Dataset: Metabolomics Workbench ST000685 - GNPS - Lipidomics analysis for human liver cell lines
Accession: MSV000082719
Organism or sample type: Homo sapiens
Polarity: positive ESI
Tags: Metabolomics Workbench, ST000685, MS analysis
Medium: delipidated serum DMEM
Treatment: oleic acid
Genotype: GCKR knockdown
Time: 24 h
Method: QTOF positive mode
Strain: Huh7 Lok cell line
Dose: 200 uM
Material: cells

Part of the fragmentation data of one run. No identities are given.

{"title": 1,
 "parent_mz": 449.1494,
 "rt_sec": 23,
 "MZ": [104.993, 112.896, 114.893, 120.966, 136.940, 186.995, 202.969, 268.830, 268.998, 284.972, 292.876, 366.976],
 "I": [3, 11, 3, 19, 3, 8, 53, 5, 8, 100, 11, 7]}

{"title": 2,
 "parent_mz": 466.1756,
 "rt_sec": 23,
 "MZ": [112.895, 114.892, 120.965, 136.939, 137.943, 202.969, 203.971, 218.942, 219.946, 260.759, 270.828, 284.971, 285.974, 292.875, 294.871, 300.945, 301.949, 302.944, 334.693, 383.952, 393.087, 449.149],
 "I": [28, 14, 7, 99, 22, 20, 13, 42, 28, 12, 9, 23, 29, 17, 14, 64, 100, 9, 11, 11, 11, 13]}

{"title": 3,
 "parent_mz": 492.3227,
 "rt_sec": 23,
 "MZ": [112.895, 114.893, 116.890, 136.939, 138.939, 214.869, 234.916, 236.915, 254.854, 260.759, 262.758, 268.832, 270.828, 276.904, 292.874, 294.873, 296.872, 310.848, 312.845, 336.691, 394.851, 410.790],
 "I": [85, 95, 38, 38, 25, 15, 14, 16, 17, 19, 26, 29, 37, 16, 18, 100, 93, 23, 66, 25, 27, 29]}

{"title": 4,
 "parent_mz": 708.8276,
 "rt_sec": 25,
 "MZ": [136.939, 218.942, 234.917, 292.875, 316.920, 332.894, 414.896, 430.871, 456.882, 512.875, 528.848, 610.852, 626.828, 708.829],
 "I": [23, 18, 62, 4, 62, 72, 49, 9, 2, 89, 15, 100, 3, 50]}

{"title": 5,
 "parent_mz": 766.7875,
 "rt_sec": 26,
 "MZ": [112.895, 136.939, 218.942, 234.916, 292.875, 308.849, 316.920, 318.918, 332.894, 390.852, 414.897, 472.856, 488.830, 496.901, 512.875, 514.873, 570.832, 586.807, 594.877, 602.781, 668.812, 766.792],
 "I": [9, 13, 10, 22, 75, 29, 29, 7, 17, 15, 12, 39, 51, 7, 8, 9, 59, 52, 8, 7, 49, 100]}

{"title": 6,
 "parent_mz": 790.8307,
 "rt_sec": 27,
 "MZ": [136.939, 176.876, 218.943, 234.917, 300.946, 316.921, 332.894, 398.924, 414.897, 430.871, 496.900, 512.874, 528.848, 594.792, 594.878, 610.851, 626.824, 692.773, 692.856, 708.825, 790.832],
 "I": [16, 2, 24, 43, 10, 95, 57, 17, 55, 6, 65, 71, 7, 3, 87, 75, 6, 5, 42, 2, 100]}

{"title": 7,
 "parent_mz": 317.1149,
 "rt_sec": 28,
 "MZ": [136.940, 218.943, 234.918, 317.115],
 "I": [100, 40, 17, 14]}

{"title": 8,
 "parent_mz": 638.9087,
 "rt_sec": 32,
 "MZ": [114.890, 136.940, 160.900, 176.875, 292.871, 294.929, 360.953, 376.871, 376.931, 382.855, 392.908, 400.907, 425.134, 454.816, 458.867, 458.934, 475.034, 540.939, 556.823, 556.902, 578.657, 638.912],
 "I": [5, 15, 8, 9, 16, 51, 19, 18, 100, 7, 48, 8, 5, 5, 12, 15, 7, 16, 10, 25, 8, 74]}

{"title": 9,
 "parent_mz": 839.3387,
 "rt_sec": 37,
 "MZ": [398.241, 425.135, 453.167, 463.363, 464.367, 839.341],
 "I": [9, 31, 100, 56, 64, 17]}

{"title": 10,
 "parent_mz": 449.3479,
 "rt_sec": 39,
 "MZ": [74.098, 376.258, 393.088, 449.348],
 "I": [20, 10, 1, 100]}

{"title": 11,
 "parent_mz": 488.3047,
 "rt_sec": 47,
 "MZ": [60.082, 74.098, 102.128, 175.022, 176.873, 183.077, 263.735, 264.240, 300.279, 300.778, 376.260, 403.286, 411.197, 415.212, 428.227, 428.270, 453.360, 460.403, 461.408, 471.171, 471.235, 488.306],
 "I": [1, 19, 23, 1, 1, 2, 2, 2, 4, 3, 5, 2, 2, 2, 2, 5, 2, 7, 5, 4, 2, 100]}

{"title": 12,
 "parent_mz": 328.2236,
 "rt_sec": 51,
 "MZ": [88.114, 98.984, 131.047, 152.060, 153.065, 160.036, 174.989, 205.086, 206.088, 216.028, 233.035, 234.039, 251.001, 251.999, 252.996, 255.120, 268.234, 283.192, 293.246, 310.208, 311.188, 328.223],
 "I": [4, 13, 3, 5, 7, 4, 6, 6, 14, 5, 4, 4, 5, 4, 3, 3, 5, 9, 6, 5, 4, 100]}

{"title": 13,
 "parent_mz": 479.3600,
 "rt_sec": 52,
 "MZ": [88.112, 324.261, 374.238, 381.109, 381.132, 392.259, 399.315, 479.359],
 "I": [18, 1, 2, 4, 1, 1, 1, 100]}

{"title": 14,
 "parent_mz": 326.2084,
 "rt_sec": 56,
 "MZ": [59.059, 98.986, 119.087, 163.073, 174.989, 175.134, 201.125, 209.150, 230.249, 250.999, 281.229, 283.191, 285.167, 309.226, 326.210],
 "I": [8, 4, 4, 1, 3, 2, 13, 3, 10, 8, 6, 4, 3, 17, 100]}

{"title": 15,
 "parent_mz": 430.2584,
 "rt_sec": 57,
 "MZ": [88.112, 115.076, 311.290, 430.262],
 "I": [100, 2, 3, 61]}

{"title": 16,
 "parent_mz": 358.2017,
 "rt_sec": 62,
 "MZ": [98.978, 149.021, 165.069, 167.085, 207.141, 214.953, 249.183, 256.963, 257.009, 274.973, 284.236, 285.240, 292.985, 309.239, 313.146, 341.093, 341.268, 358.203],
 "I": [8, 3, 2, 3, 2, 6, 3, 100, 3, 26, 5, 20, 4, 4, 16, 43, 5, 28]}

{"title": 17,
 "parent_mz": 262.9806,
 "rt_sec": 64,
 "MZ": [82.997, 101.009, 104.993, 105.072, 121.027, 132.135, 142.966, 143.022, 143.055, 143.070, 161.028, 161.064, 161.119, 180.976, 203.073, 203.110, 204.940, 245.190, 246.140, 262.981],
 "I": [5, 16, 55, 2, 5, 5, 3, 1, 12, 4, 2, 8, 3, 8, 4, 27, 3, 6, 3, 100]}

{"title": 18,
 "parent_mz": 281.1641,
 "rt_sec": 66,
 "MZ": [57.072, 121.029, 122.033, 123.033, 149.022, 150.026, 151.027, 158.991, 180.978, 205.085, 206.089, 207.090, 221.142, 225.100, 263.237, 264.244, 281.166],
 "I": [3, 6, 2, 3, 57, 86, 100, 3, 2, 7, 4, 19, 4, 4, 3, 6, 22]}

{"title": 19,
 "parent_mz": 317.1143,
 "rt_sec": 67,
 "MZ": [98.975, 113.082, 123.117, 133.066, 149.022, 149.062, 196.951, 256.264, 256.964, 274.269, 274.975, 281.262, 282.258, 317.115],
 "I": [1, 1, 1, 1, 1, 1, 1, 1, 17, 2, 3, 2, 2, 100]}

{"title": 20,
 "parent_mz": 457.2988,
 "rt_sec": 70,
 "MZ": [59.063, 88.114, 127.071, 132.098, 272.906, 337.196, 354.919, 374.939, 375.166, 396.904, 396.919, 397.283, 399.248, 423.233, 457.305],
 "I": [26, 3, 2, 1, 2, 2, 2, 8, 3, 4, 12, 4, 8, 1, 100]}

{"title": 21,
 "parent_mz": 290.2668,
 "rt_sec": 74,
 "MZ": [57.073, 69.071, 88.078, 88.111, 109.103, 122.082, 163.149, 181.159, 230.050, 230.145, 232.903, 241.177, 241.221, 242.246, 248.110, 255.174, 259.192, 272.260, 273.185, 273.209, 273.232, 290.268],
 "I": [1, 1, 4, 2, 2, 2, 2, 1, 1, 2, 1, 7, 3, 20, 1, 9, 2, 1, 13, 2, 1, 100]}

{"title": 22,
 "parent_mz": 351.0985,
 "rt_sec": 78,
 "MZ": [109.101, 133.101, 149.059, 186.995, 193.084, 193.128, 268.998, 269.209, 274.981, 291.162, 291.191, 305.207, 309.175, 319.226, 333.240, 333.278, 334.276, 351.099],
 "I": [1, 1, 1, 1, 1, 1, 2, 1, 2, 25, 1, 1, 9, 2, 3, 3, 1, 100]}

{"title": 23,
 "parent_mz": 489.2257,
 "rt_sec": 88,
 "MZ": [79.053, 105.069, 119.049, 143.088, 185.096, 189.092, 221.089, 225.131, 229.087, 249.113, 263.092, 265.113, 293.103, 369.167, 383.148, 383.171, 392.341, 407.270, 431.169, 447.927, 448.922, 489.227],
 "I": [1, 30, 5, 1, 1, 2, 1, 1, 2, 4, 2, 1, 4, 11, 6, 1, 2, 1, 1, 1, 1, 100]}

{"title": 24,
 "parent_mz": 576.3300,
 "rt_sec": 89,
 "MZ": [88.113, 413.291, 427.311, 455.171, 459.232, 459.252, 473.200, 479.396, 496.422, 518.322, 576.332],
 "I": [58, 2, 3, 2, 1, 2, 2, 1, 7, 10, 100]}

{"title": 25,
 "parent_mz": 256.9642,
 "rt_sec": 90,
 "MZ": [60.082, 61.086, 85.104, 89.035, 98.975, 109.103, 112.920, 131.082, 154.932, 164.078, 172.944, 173.127, 175.029, 196.950, 198.958, 214.956, 215.136, 238.926, 240.130, 240.153, 256.963],
 "I": [9, 4, 4, 4, 26, 4, 6, 16, 5, 7, 4, 34, 2, 12, 6, 8, 4, 2, 8, 6, 100]}

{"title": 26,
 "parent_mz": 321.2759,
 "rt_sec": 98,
 "MZ": [127.072, 139.073, 200.970, 209.150, 262.980, 321.276],
 "I": [6, 5, 2, 78, 2, 100]}

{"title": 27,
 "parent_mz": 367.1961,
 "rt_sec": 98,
 "MZ": [88.112, 89.116, 119.020, 133.031, 152.014, 185.065, 191.037, 202.967, 209.054, 211.143, 219.072, 231.089, 279.087, 301.143, 306.940, 307.259, 331.268, 332.249, 335.254, 349.264, 350.210, 367.195],
 "I": [26, 10, 1, 1, 1, 1, 1, 1, 1, 1, 2, 1, 1, 2, 1, 1, 1, 1, 2, 3, 1, 100]}

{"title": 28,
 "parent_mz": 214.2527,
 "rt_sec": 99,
 "MZ": [57.072, 77.042, 85.039, 113.032, 131.081, 158.027, 214.251],
 "I": [6, 5, 5, 8, 8, 6, 100]}

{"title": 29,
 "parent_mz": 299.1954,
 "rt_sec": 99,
 "MZ": [55.057, 57.071, 59.061, 59.069, 80.949, 89.059, 95.086, 96.951, 105.073, 130.938, 153.013, 187.000, 238.927, 243.063, 256.947, 256.960, 267.195, 267.225, 299.194],
 "I": [3, 1, 2, 1, 1, 1, 1, 9, 4, 31, 5, 36, 8, 9, 2, 2, 1, 1, 100]}

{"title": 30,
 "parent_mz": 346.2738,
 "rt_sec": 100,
 "MZ": [97.067, 98.985, 174.989, 176.995, 179.995, 252.997, 279.224, 284.296, 329.004, 329.270, 346.277],
 "I": [1, 10, 5, 14, 4, 6, 8, 3, 35, 3, 100]}
